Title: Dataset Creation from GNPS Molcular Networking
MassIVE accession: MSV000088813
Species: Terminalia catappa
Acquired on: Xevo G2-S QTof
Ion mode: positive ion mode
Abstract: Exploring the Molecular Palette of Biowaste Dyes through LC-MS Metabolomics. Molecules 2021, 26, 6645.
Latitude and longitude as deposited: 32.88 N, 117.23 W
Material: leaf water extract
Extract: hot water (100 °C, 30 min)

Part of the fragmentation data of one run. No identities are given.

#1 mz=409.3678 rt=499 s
149.1338: 83 | 137.1322: 250 | 135.1174: 142 | 133.1081: 90 | 123.1171: 131 | 121.1003: 112 | 119.0869: 95 | 109.0995: 213
107.0871: 168 | 105.0704: 87 | 95.0830: 999 | 93.0707: 113 | 81.0690: 470 | 79.0534: 111

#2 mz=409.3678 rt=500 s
229.1957: 119 | 147.1192: 101 | 137.1346: 176 | 135.1174: 150 | 133.0987: 121 | 123.1125: 124 | 121.1003: 184 | 119.0846: 115
109.0995: 314 | 107.0850: 165 | 105.0662: 120 | 95.0830: 999 | 93.0667: 109 | 81.0672: 362

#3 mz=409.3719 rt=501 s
229.1988: 121 | 147.1143: 92 | 137.1322: 210 | 135.1174: 149 | 133.0987: 155 | 123.1171: 184 | 121.1003: 207 | 119.0846: 149
109.0995: 357 | 107.0850: 213 | 105.0704: 104 | 95.0830: 999 | 93.0687: 144 | 81.0653: 410

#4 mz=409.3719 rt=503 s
229.1957: 141 | 149.1313: 143 | 137.1322: 195 | 135.1126: 138 | 133.0987: 150 | 123.1148: 190 | 121.1003: 260 | 119.0846: 141
109.1016: 395 | 107.0808: 179 | 105.0662: 114 | 95.0830: 999 | 93.0707: 164 | 81.0690: 408

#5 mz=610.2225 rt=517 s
400.9870: 162 | 356.0682: 151 | 355.0689: 687 | 326.9713: 68 | 282.0506: 86 | 281.0515: 718 | 268.9864: 154 | 267.9973: 146
267.0001: 999 | 222.0840: 114 | 221.0850: 776 | 149.0414: 117 | 147.0647: 346 | 73.0451: 468

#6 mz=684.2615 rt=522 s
429.0899: 73 | 400.9911: 39 | 356.0720: 30 | 355.0689: 136 | 343.0168: 65 | 342.0171: 153 | 341.0189: 999 | 281.0515: 112
267.0001: 125 | 221.0850: 299 | 207.0324: 169 | 149.0439: 50 | 147.0647: 189 | 73.0451: 150

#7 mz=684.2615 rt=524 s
429.0899: 80 | 400.9829: 36 | 355.0728: 172 | 343.0206: 72 | 342.0209: 163 | 341.0189: 999 | 281.0515: 113 | 267.0001: 129
222.0840: 33 | 221.0850: 271 | 207.0324: 133 | 149.0414: 41 | 147.0647: 145 | 73.0451: 120

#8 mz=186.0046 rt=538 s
150.0397: 24 | 107.0723: 34 | 106.9030: 299 | 106.0627: 919 | 94.0583: 43 | 93.0549: 999 | 92.0471: 233 | 80.0498: 20
79.0516: 35 | 78.0343: 47 | 77.0362: 55 | 67.0379: 54

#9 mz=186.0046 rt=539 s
150.0372: 31 | 107.0659: 42 | 106.9030: 369 | 106.0627: 901 | 94.0602: 38 | 93.0549: 999 | 92.0471: 214 | 80.0498: 22
79.0534: 32 | 78.0307: 44 | 77.0362: 65 | 67.0412: 79 | 65.0361: 26

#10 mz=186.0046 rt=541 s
150.0372: 27 | 107.0681: 27 | 106.9030: 468 | 106.0627: 907 | 94.0602: 32 | 93.0549: 999 | 92.0491: 185 | 80.0480: 21
79.0534: 34 | 78.0325: 61 | 77.0380: 72 | 67.0379: 45 | 66.0465: 25 | 65.0394: 28

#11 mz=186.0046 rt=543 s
150.0372: 32 | 107.0681: 42 | 106.9030: 525 | 106.0627: 938 | 94.0622: 34 | 93.0549: 999 | 92.0491: 204 | 80.0498: 25
79.0534: 37 | 78.0361: 43 | 77.0362: 58 | 67.0429: 46 | 66.0465: 24 | 65.0361: 28

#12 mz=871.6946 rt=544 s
594.2835: 241 | 593.2814: 999 | 592.2701: 286 | 534.2610: 89 | 533.2589: 413

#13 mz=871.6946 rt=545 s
594.2835: 238 | 593.2814: 999 | 592.2701: 266 | 534.2610: 74 | 533.2589: 335

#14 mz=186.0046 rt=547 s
150.0347: 25 | 107.0702: 33 | 106.9030: 786 | 106.0627: 999 | 94.0602: 33 | 93.0549: 932 | 92.0491: 194 | 79.0516: 41
78.0325: 55 | 77.0362: 62 | 67.0395: 53 | 66.0448: 25 | 65.0361: 29

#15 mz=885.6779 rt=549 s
609.2655: 22 | 608.2710: 193 | 607.2571: 999 | 606.2441: 98 | 579.2665: 29 | 548.2411: 104 | 547.2355: 568

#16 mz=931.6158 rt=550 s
899.4573: 22 | 655.1837: 161 | 654.1838: 254 | 653.1846: 999 | 621.1558: 35 | 595.1767: 64 | 594.1688: 252 | 593.1667: 49
592.1556: 110 | 522.1340: 21 | 520.1395: 111

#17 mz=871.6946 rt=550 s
595.3065: 39 | 594.2786: 231 | 593.2814: 999 | 592.2751: 292 | 534.2658: 65 | 533.2637: 232

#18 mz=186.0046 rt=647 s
150.0347: 32 | 107.0681: 41 | 106.9030: 72 | 106.0627: 999 | 94.0602: 27 | 93.0549: 884 | 92.0471: 207 | 79.0552: 25
78.0325: 48 | 77.0362: 69 | 67.0379: 33

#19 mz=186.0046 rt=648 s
150.0372: 23 | 107.0702: 23 | 106.9030: 47 | 106.0627: 999 | 94.0563: 21 | 93.0549: 884 | 92.0491: 166 | 80.0480: 21
79.0534: 22 | 78.0325: 40 | 77.0362: 68 | 67.0412: 39

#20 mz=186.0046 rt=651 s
150.0397: 20 | 107.0702: 30 | 106.9030: 95 | 106.0627: 674 | 94.0602: 29 | 93.0549: 999 | 92.0471: 197 | 79.0516: 35
78.0325: 35 | 77.0380: 47 | 67.0412: 43 | 66.0465: 24 | 65.0361: 30
